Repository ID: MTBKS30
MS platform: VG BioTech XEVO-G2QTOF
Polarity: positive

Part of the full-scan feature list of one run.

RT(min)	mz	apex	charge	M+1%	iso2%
4.55	607.264	8.1e2	-	-	-
4.55	638.258	9.2e2	-	-	-
4.56	340.197	6.4e2	-	-	-
4.56	632.187	4.8e2	-	-	-
4.56	631.213	1.1e3	-	-	-
4.56	606.275	6.6e2	-	-	-
4.57	651.227	1.0e3	-	-	-
4.57	631.205	9.6e2	-	-	-
4.57	765.289	7.1e2	-	-	-
4.57	158.004	6.2e2	-	-	-
4.57	792.336	5.5e2	-	-	-
4.58	465.135	5.3e2	-	-	-
4.58	631.214	5.0e2	-	-	-
4.59	778.274	1.0e3	-	-	-
4.59	110.021	6.3e2	-	-	-
4.59	301.067	5.2e2	-	-	-
4.59	251.139	7.8e2	-	-	-
4.59	678.240	8.9e2	1	36	-
4.59	607.265	5.9e2	-	-	-
4.60	649.205	1.3e3	-	-	-
4.62	464.115	4.8e2	-	-	-
4.62	706.218	6.5e2	1	47	-
4.62	387.106	1.0e3	-	-	-
4.62	251.138	7.0e2	-	-	-
4.62	625.160	5.7e2	-	-	-
4.63	366.174	7.4e2	-	-	-
4.63	656.381	5.5e2	1	29	-
4.63	127.039	4.8e2	-	-	-
4.63	112.019	4.8e2	-	-	-
4.63	588.262	6.2e2	-	-	-
4.63	358.147	5.5e2	-	-	-
4.63	169.981	5.3e2	-	-	-
4.64	128.951	6.0e2	-	-	-
4.64	251.144	5.8e2	-	-	-
4.65	834.293	7.4e2	-	-	-
4.65	765.279	5.9e2	-	-	-
4.65	158.005	5.6e2	-	-	-
4.65	652.234	6.6e2	1	35	-
4.66	733.302	1.2e3	-	-	-
4.66	835.288	5.6e2	-	-	-
4.66	510.188	1.0e3	1	36	-
4.66	635.220	6.1e2	-	-	-
4.66	652.224	8.5e2	-	-	-
4.66	251.141	5.8e2	-	-	-
4.66	169.978	5.5e2	-	-	-
4.67	765.301	8.8e2	-	-	-
4.67	491.172	9.2e2	1	40	-
4.67	112.020	4.9e2	-	-	-
4.68	779.240	8.8e2	-	-	-
4.68	590.282	7.2e2	-	-	-
4.71	765.289	1.3e3	1	51	18
4.71	110.019	5.8e2	-	-	-
4.71	766.303	5.3e2	-	-	-
4.71	778.271	5.8e2	1	76	-
4.72	110.021	5.5e2	-	-	-
4.72	835.270	9.9e2	-	-	-
4.72	621.257	8.9e2	-	-	-
4.72	819.292	4.8e2	-	-	-
4.72	836.259	5.9e2	-	-	-
4.73	638.255	7.3e2	-	-	-
4.73	527.195	6.5e2	-	-	-
4.73	643.166	9.8e2	-	-	-
4.73	818.267	1.1e3	-	-	-
4.73	665.204	6.2e2	-	-	-
4.73	637.235	6.0e2	-	-	-
4.74	621.270	8.7e2	-	-	-
4.74	241.202	6.8e2	-	-	-
4.74	510.190	6.3e2	1	35	-
4.74	765.297	4.9e2	-	-	-
4.74	706.223	7.4e2	-	-	-
4.74	1341.836	6.6e2	-	-	-
4.74	777.271	6.0e2	-	-	-
4.74	527.185	5.1e2	-	-	-
4.74	1006.389	1.3e3	-	-	-
4.74	621.245	7.6e2	-	-	-
4.75	877.768	6.3e2	-	-	-
4.75	565.208	6.1e2	-	-	-
4.75	241.205	1.2e3	2	21	-
4.75	836.279	6.4e2	-	-	-
4.75	606.279	5.5e2	-	-	-
4.75	611.196	7.2e2	-	-	-
4.75	903.277	5.0e2	-	-	-
4.75	1342.851	8.8e2	-	-	-
4.75	593.168	6.5e2	-	-	-
4.75	693.241	4.9e2	1	53	-
4.75	818.296	1.0e3	1	58	-
4.75	822.309	5.2e2	-	-	-
4.76	633.216	1.3e3	-	-	-
4.76	565.214	5.7e2	-	-	-
4.76	706.235	9.7e2	-	-	-
4.76	877.972	7.3e2	-	-	-
4.76	1343.223	5.4e2	-	-	-
4.76	634.219	1.0e3	-	-	-
4.76	1007.149	1.6e3	-	-	-
4.76	777.248	8.5e2	-	-	-
4.76	251.139	6.2e2	-	-	-
4.77	611.181	1.2e3	-	-	-
4.77	513.207	5.9e2	-	-	-
4.77	834.285	1.1e3	-	-	-
4.77	635.233	6.7e2	-	-	-
4.77	877.771	6.4e2	-	-	-
4.77	1341.231	4.8e2	-	-	-
4.77	636.261	6.9e2	-	-	-
4.77	1297.415	6.7e2	-	-	-
4.78	1342.851	9.4e2	1	22	-
4.78	819.284	8.9e2	-	-	-
4.78	1343.194	7.8e2	1	20	-
4.78	1006.129	5.1e2	-	-	-
4.78	1341.194	9.9e2	3	248	-
4.78	834.262	9.3e2	-	-	-
4.78	634.243	9.0e2	1	43	-
4.78	1276.404	5.2e2	-	-	-
4.78	705.250	8.7e2	-	-	-
4.79	633.230	6.1e2	-	-	-
4.79	1343.220	5.9e2	-	-	-
4.79	1006.408	9.3e2	-	-	-
4.79	634.232	1.6e3	-	-	-
4.79	111.020	1.1e3	-	-	-
4.79	1341.179	5.9e2	-	-	-
4.79	1343.177	5.3e2	-	-	-
4.79	211.123	5.0e2	-	-	-
4.79	572.268	4.8e2	-	-	-
4.79	652.233	6.3e2	-	-	-
4.79	763.265	5.4e2	-	-	-
4.79	819.292	5.3e2	-	-	-
4.80	652.207	7.3e2	-	-	-
4.80	1297.450	5.6e2	1	70	-
4.80	1298.402	5.3e2	-	-	-
4.80	110.021	5.2e2	-	-	-
4.80	1007.386	5.1e2	-	-	-
4.80	633.218	5.0e2	-	-	-
4.80	527.190	5.5e2	1	40	-
4.80	877.976	5.1e2	-	-	-
4.80	620.261	7.1e2	-	-	-
4.80	211.121	4.8e2	-	-	-
4.81	570.253	1.4e3	-	-	-
4.81	762.256	1.3e3	-	-	-
4.81	588.265	9.7e2	-	-	-
4.81	1006.919	6.6e2	2	73	-
4.81	590.279	6.0e2	-	-	-
4.81	779.253	1.3e3	-	-	-
4.81	662.251	1.2e3	-	-	-
4.81	285.630	6.1e2	-	-	-
4.81	1006.401	7.3e2	1	65	-
4.81	632.212	1.1e3	-	-	-
4.82	762.276	1.1e3	-	-	-
4.82	110.018	5.0e2	-	-	-
4.82	765.289	1.5e3	-	-	-
4.82	1342.215	5.7e2	-	-	-
4.82	112.018	5.2e2	-	-	-
4.82	588.261	5.6e2	-	-	-
4.82	1341.545	5.0e2	-	-	-
4.83	251.140	6.4e2	-	-	-
4.83	749.294	5.9e2	1	50	-
4.83	766.301	5.5e2	-	-	-
4.83	1341.844	5.3e2	-	-	-
4.83	766.289	5.4e2	-	-	-
4.83	569.242	5.2e2	-	-	-
4.84	765.304	1.2e3	1	25	-
4.84	818.268	8.7e2	-	-	-
4.84	691.227	7.8e2	-	-	-
4.84	1006.886	5.6e2	-	-	-
4.84	837.287	9.1e2	-	-	-
4.84	570.251	5.7e2	-	-	-
4.84	509.175	5.1e2	-	-	-
4.84	691.240	6.4e2	-	-	-
4.84	749.304	4.9e2	-	-	-
4.85	565.212	6.1e2	-	-	-
4.85	837.271	6.2e2	-	-	-
4.85	251.141	6.6e2	-	-	-
4.85	509.184	7.4e2	-	-	-
4.86	779.248	8.6e2	-	-	-
4.86	130.967	5.9e2	-	-	-
4.86	554.250	5.5e2	1	41	-
4.86	762.251	4.9e2	-	-	-
4.86	553.241	1.2e3	-	-	-
4.86	779.277	1.0e3	-	-	-
4.86	630.196	1.0e3	-	-	-
4.87	553.249	1.2e3	-	-	-
4.87	819.275	8.4e2	-	-	-
4.87	571.260	4.8e2	-	-	-
4.87	780.269	7.2e2	-	-	-
4.87	634.230	6.6e2	1	32	-
4.88	602.244	1.2e3	1	29	-
4.88	1295.406	5.8e2	1	41	-
4.88	301.625	1.1e3	2	32	-
4.88	509.185	5.8e2	-	-	-
4.89	834.263	1.6e3	-	-	-
4.89	620.251	6.3e2	-	-	-
4.90	631.206	6.1e2	-	-	-
4.90	634.241	5.2e2	-	-	-
4.91	761.256	5.7e2	-	-	-
4.91	609.168	1.3e3	1	23	-
4.91	512.198	5.9e2	-	-	-
4.92	545.204	1.4e3	-	-	-
4.92	511.187	8.2e2	-	-	-
4.92	158.003	6.3e2	-	-	-
4.92	629.200	9.1e2	-	-	-
4.92	528.195	5.2e2	-	-	-
4.92	130.051	4.8e2	-	-	-
